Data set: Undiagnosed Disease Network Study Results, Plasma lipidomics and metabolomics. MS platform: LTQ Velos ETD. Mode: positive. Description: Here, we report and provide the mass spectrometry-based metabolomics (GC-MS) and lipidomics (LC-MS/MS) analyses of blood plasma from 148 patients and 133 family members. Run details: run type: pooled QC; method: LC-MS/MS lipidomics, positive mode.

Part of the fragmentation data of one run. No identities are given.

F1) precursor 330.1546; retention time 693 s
330.1551(100),186.0580(20),145.1043(11),258.0975(2)

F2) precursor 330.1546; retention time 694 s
312.3199(100),186.0350(73),311.2565(45),213.1532(26),272.2562(22),313.2511(20),145.1349(20),268.2936(16),288.8831(15),293.3004(14),286.0918(14),258.0312(14),244.9477(10),231.8808(9),269.2453(9),270.2968(8),248.0327(8),273.1630(7),187.2068(7),252.2470(7),149.9380(6),220.2039(6)

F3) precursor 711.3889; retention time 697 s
653.3370(100),447.1697(74),353.1884(20),391.1060(16),417.1575(12),383.1951(12),245.0950(8),401.2072(7),323.1778(6),117.0094(5),163.8051(5),162.1460(5),130.9731(4),658.5499(4),97.0088(4),243.7436(4),413.3058(4),706.7621(4),512.2117(4),133.0833(4),455.2838(4),660.1009(4)

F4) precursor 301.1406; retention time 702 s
301.1437(100),189.0475(21),171.0633(13),240.2557(9),245.2092(7),241.1824(5),273.1856(3),284.8481(2),228.2618(2),187.1815(1),282.1742(1),284.1462(1),147.1733(1),242.8851(1),215.1742(1),242.1176(1)

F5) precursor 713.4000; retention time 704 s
655.4634(100),654.6986(45),695.3947(41),653.2535(30),696.4830(14),628.4437(13),601.5630(12),677.4183(12),355.0222(11),683.2214(9),631.2472(9),627.5316(8),669.1672(8),523.3980(6),685.8577(6),637.4056(6),651.1725(5),675.2300(5),657.2901(5),621.1871(5),394.4323(4),636.6633(4)

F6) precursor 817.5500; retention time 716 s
632.3149(100),576.2565(86),688.3750(18),219.1536(8),800.7012(6),632.9967(4),799.6970(3),630.8999(2)

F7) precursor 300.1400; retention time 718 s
283.0773(100),240.1170(64),198.7950(49),168.0309(44),258.3050(26),214.9792(13),258.9627(13),283.7121(12),253.1001(11),174.0979(10),143.1012(8),257.0974(8),188.1542(7),237.1891(5),282.2180(5)

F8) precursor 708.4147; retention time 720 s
622.3137(100),690.6125(45),691.5093(35),621.3228(29),689.8637(18),626.6294(7),650.0472(6),651.0891(6),617.9737(5),588.4885(5),646.2761(5),184.1270(4),676.7961(4),647.6511(4),563.2598(4),706.1445(3),652.3317(3),496.1863(3),414.4844(2),677.6914(2),393.2586(2),664.2907(2)

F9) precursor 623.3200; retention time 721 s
623.3174(100),434.1576(71),433.1546(47),435.1602(12),147.1170(9),377.0918(8),244.9976(8),378.0952(8),148.1203(4),321.0288(4),296.1130(4),295.1097(4),566.2510(3),189.1640(3),510.1901(3),239.0467(3),223.0523(2),190.1673(2),352.1756(2)

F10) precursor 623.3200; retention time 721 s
566.2660(100),434.1800(98),433.1854(67),510.2060(43),567.2408(35),435.1818(18),565.3407(16),509.2072(16),511.1699(12),336.2254(12),272.1971(11),377.1020(11),335.2097(10),378.0845(10),454.1287(10),271.2437(9),279.1026(8),352.1766(8),280.1063(7),242.2233(6),241.1825(6),351.1627(6)

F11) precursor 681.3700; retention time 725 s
622.3620(100),639.3925(45),621.3772(32),663.5525(14),625.4160(10),441.2846(6),662.6556(6),475.3928(6),561.4315(4),510.1590(4),583.6028(3),400.0426(3),623.3820(3),673.1839(3),567.2816(2),643.3896(2),385.6603(2),539.3862(2)

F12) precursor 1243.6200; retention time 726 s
622.3454(100),623.3588(57),621.3149(56),566.2599(4),565.2816(3),510.1089(2),433.2422(2)

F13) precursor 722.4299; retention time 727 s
705.5338(100),704.5891(22),661.5289(22),184.1367(13),679.3347(12),662.4254(12),621.5343(10),622.3645(7),660.4871(5),703.6189(4),659.3482(4),677.5850(4),598.8213(4),638.2978(4),579.4414(4),369.3012(3),681.3448(3),279.1356(3),687.8062(3),255.2494(3),666.8183(3),615.3503(3)

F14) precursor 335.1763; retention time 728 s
279.0314(100),243.1358(43),271.1758(31),222.9861(18),277.1355(13),215.2411(7),231.2065(4),213.2142(4),204.9799(4),305.1383(3),281.2303(3),249.1378(3),283.2199(3),255.2658(3)

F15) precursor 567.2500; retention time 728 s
567.2540(100),511.1919(54),104.1068(36),184.0737(31),377.0903(24),378.0946(23),510.1881(20),280.1184(12),455.1280(12),454.1286(10),105.1104(9),224.0560(9),216.1456(9),223.0511(8),272.2091(8),215.1447(7),279.1154(6),273.2112(6),271.2067(6),281.1208(6),217.1511(5),379.0930(5)

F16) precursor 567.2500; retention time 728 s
511.2253(100),510.2292(51),337.2003(8),509.2650(7),336.1894(7),272.2228(5),455.1425(5),335.1924(5),548.4533(5),454.1830(4),280.0769(3),271.1920(3),273.2238(3),549.4564(2),215.1962(2),216.1217(2),279.0685(2)

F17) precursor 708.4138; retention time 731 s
622.4711(100),691.8509(49),621.3727(41),650.6230(14),690.5247(10),278.1447(10),433.1323(10),664.3647(8),569.2908(7),259.9534(4),184.1016(3)

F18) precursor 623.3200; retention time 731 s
623.3170(100),434.1572(61),433.1542(40),435.1598(11),147.1169(8),244.9977(6),378.0954(5),377.0918(5),295.1093(3),296.1129(3),148.1203(3),239.0466(3),321.0285(3),566.2505(3),189.1639(3),510.1894(2),190.1673(2),223.0518(2),322.0317(2),279.1135(2)

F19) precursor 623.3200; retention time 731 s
567.2905(100),566.2990(64),434.1750(35),511.2202(32),510.2314(28),433.1875(24),336.1964(12),272.2642(10),271.2009(9),337.1939(9),565.2855(8),435.2163(8),335.1642(8),242.2094(6),509.2646(5),454.2401(5),273.2724(5),280.1183(5),241.1919(5),215.1266(5),279.1169(4),243.2132(4)

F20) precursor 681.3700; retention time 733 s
673.0152(100),622.3180(47),663.3705(41),621.3063(28),662.3347(18),620.0867(12),623.3098(10),664.4409(9),491.5844(9),546.9775(9),637.0070(9),551.4223(8),341.7159(8),639.6209(7),399.0330(6),355.6709(6),598.7393(6),629.0237(6),274.7904(5),199.0247(5),565.2183(5),599.5006(5)

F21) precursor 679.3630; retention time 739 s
662.4670(100),661.3593(40),619.3408(21),621.4221(18),581.6281(13),309.3708(11),292.2101(10),532.2689(7),561.1218(6),574.4549(6),473.5294(5),594.7655(5),585.6030(4),567.4061(4),535.5546(4),563.0697(4),503.6084(3),424.9295(3),634.7875(3),651.1906(3),340.1174(3),596.1731(3)

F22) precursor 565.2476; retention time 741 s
509.1516(100),547.3721(21),335.1352(16),548.3370(12),271.2006(10),505.2542(6),453.1065(5),507.2993(5),279.0787(5),546.6317(4),215.1666(4),503.3137(3),241.1413(3),504.5261(2)

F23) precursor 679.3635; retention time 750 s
662.4517(100),661.4131(56),621.3362(25),619.4567(12),618.5411(5),597.3537(4),535.3666(4),635.3336(3),643.6529(3),593.5246(3),591.1730(3),184.0549(2),588.5746(2),670.4749(2),322.7894(2),373.3551(2),620.4142(2),511.1826(2),601.4425(2),527.0607(2)

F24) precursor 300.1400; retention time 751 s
283.2893(100),282.3032(32),240.1945(25),258.9019(20),254.0583(18),123.0676(7),240.9260(7),229.1099(6),173.1623(5),128.1180(5),215.9810(5),242.0271(3),294.0494(3),203.2354(3),174.1884(3),121.9688(3),217.8669(2)

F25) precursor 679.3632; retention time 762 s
662.5922(100),661.4985(91),621.5024(26),619.5099(16),309.1884(8),597.1027(7),643.2319(6),618.5831(5),635.7179(4),291.3431(3),535.5595(3),573.4141(3),531.5209(3),336.3681(3),593.7789(3),398.2809(3),666.5502(3),617.6647(3),623.4572(3),653.5719(2),578.7311(2),421.4491(2)

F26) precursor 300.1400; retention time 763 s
283.3245(100),282.2712(70),240.0416(29),246.2808(18),130.1001(16),258.3222(10),258.9274(8),265.1749(8),131.0011(6),228.0042(6),129.0827(6),281.2101(5),257.0435(4),242.0162(3),244.0423(3),139.1166(3)

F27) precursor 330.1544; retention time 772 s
312.2189(100),186.1108(75),313.1624(47),247.9545(30),288.9946(28),270.2230(27),272.2906(26),268.2281(25),246.8858(24),311.2818(22),294.2937(17),258.2218(16),288.1802(13),254.1695(12),245.0945(12),178.1989(12),187.1241(11),72.9838(11),213.1874(10),273.0979(10),215.1904(10),161.0922(10)

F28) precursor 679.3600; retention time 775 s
661.4426(100),662.6031(96),621.4894(14),619.4024(11),620.7162(7),597.0133(7),643.4850(7),623.4667(6),634.8093(5),309.3408(5),644.4960(4),574.7543(4),641.4051(4),581.1631(3),536.5983(3),595.1843(3),441.3819(3),353.1847(3),177.1136(3),635.6757(3),597.8492(2),617.7192(2)

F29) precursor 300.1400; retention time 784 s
283.3549(100),282.3073(81),258.9585(73),239.9816(30),142.8576(21),168.1122(9),241.0141(9),276.1841(8),122.8805(7),257.2750(7),187.2009(6),113.1302(4)

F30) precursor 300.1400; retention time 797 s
259.1964(100),283.2738(86),282.1289(55),265.1764(46),200.1255(22),258.2634(19),153.0853(19),269.8558(18),243.1259(17),119.0286(17),254.9320(10),109.0468(10),240.0417(8)

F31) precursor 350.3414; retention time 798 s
218.1282(100),171.0866(99),86.0770(36),143.1781(10),117.1055(7),332.2816(6),182.2160(6),115.1171(5),159.1602(5),196.1933(4),224.2859(4),247.2642(4),308.2829(4),333.2656(3),189.1628(3),154.1931(3),266.2380(3)

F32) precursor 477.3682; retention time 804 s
167.9937(100),357.1467(55),164.9205(38),128.9535(38),301.2120(32),445.2098(29),169.9872(26),433.8738(20),163.9785(19),173.8338(18),129.8460(18),249.2841(17),90.0635(17),122.1217(16)

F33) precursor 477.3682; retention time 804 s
460.3988(100),459.5302(53),417.2357(17),468.7687(12),441.2194(12),445.4484(11),458.6586(11),301.2701(7),309.2169(6),395.1593(5),393.2472(5),325.2411(5),432.9842(5),435.1016(5),168.1537(5),359.0372(5),403.2706(4),381.3300(4),396.0578(4),431.4303(3),388.8939(3),433.9748(3)

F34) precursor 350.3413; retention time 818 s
171.1260(100),218.1109(94),86.0702(35),144.1434(9),112.0927(8),168.0924(7),143.0502(7),154.1127(5),182.1517(5),115.1421(5),224.1468(4),266.0820(3),252.2890(3)

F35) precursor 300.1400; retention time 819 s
283.3116(100),282.1240(85),259.0551(69),115.1202(59),95.0422(46),244.9998(37),242.1525(34),99.1361(27),240.1137(22),223.1247(12),286.1907(8)

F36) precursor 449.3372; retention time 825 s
431.2302(100),291.2905(36),440.6791(33),389.2180(27),309.2142(25),321.3802(22),432.3552(21),290.2465(19),393.1092(18),141.1675(17),265.2074(14),389.9527(13),391.0712(12),413.4409(12),315.2662(12),305.2343(11),396.3646(10),307.2216(9),239.0886(9),196.2380(9),365.0598(9),133.1322(8)

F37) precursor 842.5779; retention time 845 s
824.5536(100),782.6475(99),760.8898(91),757.3491(81),287.1370(66),535.4628(47),713.3239(44),721.6633(42),624.4117(42),523.1888(40),804.1938(39),283.3127(29),587.1918(28),730.4543(27),670.6346(26),718.6198(20),806.7261(20),184.0474(20),434.2358(16),481.4899(16),726.5961(15),759.9647(14)

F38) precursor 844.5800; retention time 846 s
785.5825(100),502.5414(97),788.6212(59),264.3207(53),184.2206(49),520.6188(47),759.4376(36),784.6252(35),786.6703(34),827.0662(34),626.3250(29),787.8235(28),523.2545(23),682.5757(21),762.5231(15),801.5586(14),745.5902(14),808.9342(13),504.4917(13),732.4640(10),454.1775(10),701.3117(9)

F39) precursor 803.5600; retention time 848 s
219.1709(100),220.1514(73),786.5696(42),221.1650(18),785.5998(15),730.5394(11),203.2116(6),729.3947(4),204.1956(4),561.4710(3),413.2767(3),784.4487(2),562.4446(2),560.4033(2)

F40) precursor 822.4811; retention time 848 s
604.3065(100),766.5247(80),763.5763(33),762.5453(24),804.7507(21),386.1689(8),548.3879(7),805.5728(6),639.5774(4),803.8186(4),761.7957(4),184.1698(4),739.6072(2),786.2134(2)

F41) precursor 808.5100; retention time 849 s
808.5159(100),370.1744(46),589.3456(39),371.1775(34),152.0071(18),588.3423(16),219.1748(11),241.1570(10),590.3486(8),220.1782(5),242.1602(5),372.1803(4),807.0042(1),153.0108(1)

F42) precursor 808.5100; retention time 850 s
589.3719(100),370.2137(45),588.4429(41),371.1892(29),590.3286(18),241.1636(7),242.1760(4),372.1649(3)

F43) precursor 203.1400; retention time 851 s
143.0998(100),162.0810(79),161.1290(56),175.1902(37),157.1567(16),147.0612(12),187.1635(11),188.2042(10),145.0515(10),133.1508(10),141.9782(9),119.1106(9),160.1162(6),123.1141(5),171.0750(4),193.0826(3),170.1855(2),173.9035(2)

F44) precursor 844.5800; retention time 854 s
502.5980(100),520.6571(59),264.3242(54),682.6159(25),644.3068(12),504.6687(11),826.8729(10),282.3457(9),786.6753(9),626.4486(8),694.0248(8),252.1370(8),785.5092(7),801.1812(7),564.4219(7),408.1456(6),184.0539(6),808.5635(6),781.2681(6),762.3690(6),827.5883(6),724.8560(5)

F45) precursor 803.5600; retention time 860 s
219.1534(100),220.1576(76),786.5880(42),785.7827(19),221.1561(18),413.2618(12),730.4814(10),203.1384(6),784.4804(6),204.1522(5),729.5903(4),721.5844(4),562.1726(3),184.0927(3),674.5546(2),722.5991(2)

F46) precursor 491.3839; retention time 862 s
482.9985(100),473.4140(73),491.3899(48),472.5423(37),431.2077(24),252.3026(21),474.3778(9),432.9638(9),409.0343(9),371.1976(8),403.1273(7),339.1165(6),280.2609(6),358.3493(6),454.5464(5),416.1749(5),253.3195(5),455.4795(5),237.2125(4),409.9403(4),405.8884(4),318.3076(4)

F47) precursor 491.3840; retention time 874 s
164.9205(100),371.1644(92),474.1920(68),128.9536(67),472.4507(61),139.9529(41),127.1278(39),95.8686(38),235.9257(36),250.2437(34),300.9890(34),261.7606(34),337.9846(33),117.1187(32),239.1960(31),168.1637(31),243.8245(31)

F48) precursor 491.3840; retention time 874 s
483.0420(100),473.5238(68),472.5142(43),431.2760(35),433.3178(20),358.1692(14),408.9370(11),460.4492(10),405.9195(10),455.4001(9),474.3221(9),461.4174(9),397.0092(8),435.2902(7),350.9678(7),377.0418(6),315.0546(6),385.1736(6),295.2459(6),239.2476(6),252.1623(6),346.2722(5)

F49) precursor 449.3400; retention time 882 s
309.2156(100),308.2055(73),291.1633(69),142.1692(66),290.1703(62),141.0782(58),431.3995(48),99.1058(29),289.0651(19),143.1206(19),389.1204(18),149.1468(13),307.1705(10),298.3179(10),413.3392(9),192.1780(9),285.2744(9),407.3849(9),386.9693(8),391.0795(7),438.6572(7),242.7399(6)

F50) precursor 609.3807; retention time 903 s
591.4471(100),592.4663(71),309.3275(27),590.5672(18),475.3753(14),419.3489(13),549.3312(13),184.1349(11),310.3554(7),471.4496(7),551.5001(7),533.5941(7),600.3613(7),553.4897(6),547.5906(5),363.2537(4),527.1933(4),548.4568(4),550.7325(3),423.0081(3),479.3793(3),552.6301(3)

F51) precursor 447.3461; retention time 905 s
141.0878(100),290.1315(80),308.1650(70),142.1256(58),289.1631(57),85.0866(44),307.1840(34),99.0693(27),86.0945(12),100.1116(10),148.9910(5),287.9902(4),167.0497(4),83.1131(3),150.0813(2)

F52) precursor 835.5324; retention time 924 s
575.5814(100),817.6681(23),818.6880(22),555.3062(22),579.3840(21),777.7566(20),776.7094(18),750.6408(15),775.6241(13),826.7174(12),739.5910(10),636.5755(9),799.6894(9),797.5133(7),337.2651(7),356.0002(7),692.0043(7),650.5048(5),748.5560(5),803.2789(5),576.2593(5),573.4992(4)

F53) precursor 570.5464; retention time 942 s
272.2558(100),514.2607(82),225.1800(47),254.2586(21),553.4438(18),328.2972(16),513.2236(15),496.5546(14),371.2065(13),135.0941(10),458.2159(8),271.2486(8),149.0815(6),478.4442(6),137.0815(5),123.1043(5),207.1636(4),552.4865(4),121.0417(4),162.9878(4),153.1176(4),457.1259(3)

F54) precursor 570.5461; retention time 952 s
272.2880(100),225.2283(48),254.2718(20),328.3857(15),496.4801(13),553.4159(10),135.0833(9),149.1796(8),207.1933(7),271.2818(7),371.2721(6),514.5699(6),123.1593(5),137.1298(5),153.0627(4),121.0678(3),125.1584(3),158.2078(3),151.1846(3),478.4573(3),163.1316(3),172.2047(3)

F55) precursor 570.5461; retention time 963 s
272.2788(100),225.1986(48),254.2632(21),328.3388(13),496.5178(12),135.0795(9),271.2275(7),149.1298(6),207.2007(5),137.1212(5),123.0773(4),553.4303(4),158.2000(3),163.1429(3),151.1899(3),514.5035(3),153.0869(3),371.2095(2),283.2146(2),125.1434(2),253.2920(2)

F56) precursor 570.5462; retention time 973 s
272.2460(100),225.1913(42),254.2863(17),328.3140(12),135.1576(10),496.5379(10),271.3243(7),149.0756(6),123.0897(5),121.0702(4),137.0930(4),514.4689(4),158.1384(3),283.2065(3)

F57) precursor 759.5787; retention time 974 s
184.0730(100),523.2604(27),576.4086(25),185.0758(8),540.4871(8),414.1467(7),169.1721(7),177.9118(6),400.8720(6),473.5024(6),407.3108(6),406.7941(6),215.9281(6),251.0887(6),425.9872(5),557.5527(5),206.0261(5)

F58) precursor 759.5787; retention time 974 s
576.5176(100),700.5989(66),523.3530(29),741.9629(26),504.2519(17),701.6705(14),723.7876(13),503.0728(13),618.6482(11),282.1081(11),699.6674(11),575.6085(10),742.8491(10),741.1502(9),724.5672(9),184.0119(8),281.0107(7),466.4277(6),570.6598(6),500.2094(6),416.1889(6),664.5278(5)

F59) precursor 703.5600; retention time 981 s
184.0669(100),185.0598(27),685.6381(11),186.0537(9),684.6225(6)

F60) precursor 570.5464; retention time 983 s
570.5457(100),272.2788(67),225.1989(31),254.2428(13),328.3246(11),553.4080(9),496.4995(6),271.2816(6),135.0737(6),371.2367(5),149.0742(4),123.0577(4),121.0639(3),151.1612(2),153.1425(2),163.0516(2),514.6037(2),299.2352(2),125.1498(2),552.4897(2),283.3154(1),136.1167(1)

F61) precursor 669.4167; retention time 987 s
499.2390(100),555.3019(77),214.7616(23),154.9921(23),501.3456(22),626.2776(20),113.1299(20),523.2143(20),202.2461(20),381.2293(19),608.7413(19),465.5386(18),313.0519(18),611.3510(18),166.9577(18),386.1070(16)

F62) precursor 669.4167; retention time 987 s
611.3514(100),651.6025(76),283.1801(71),609.3649(39),652.5049(25),587.3524(23),311.2883(22),660.9092(21),545.5585(20),493.0562(20),633.3646(20),650.4595(19),636.8823(16),613.2216(16),284.3105(16),571.6036(16),359.3382(13),595.3375(12),544.3593(11),626.4740(11),427.2296(9),433.1851(9)

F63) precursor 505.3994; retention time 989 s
497.0246(100),445.3256(16),488.3575(13),487.0042(12),447.3105(7),293.1424(5),400.1995(4),473.4688(4),497.9222(4),461.8594(4),357.4418(3),384.3440(3),493.4716(3),446.4219(3),355.2212(2),174.2134(2),393.1407(2),441.7268(2),151.1708(2)
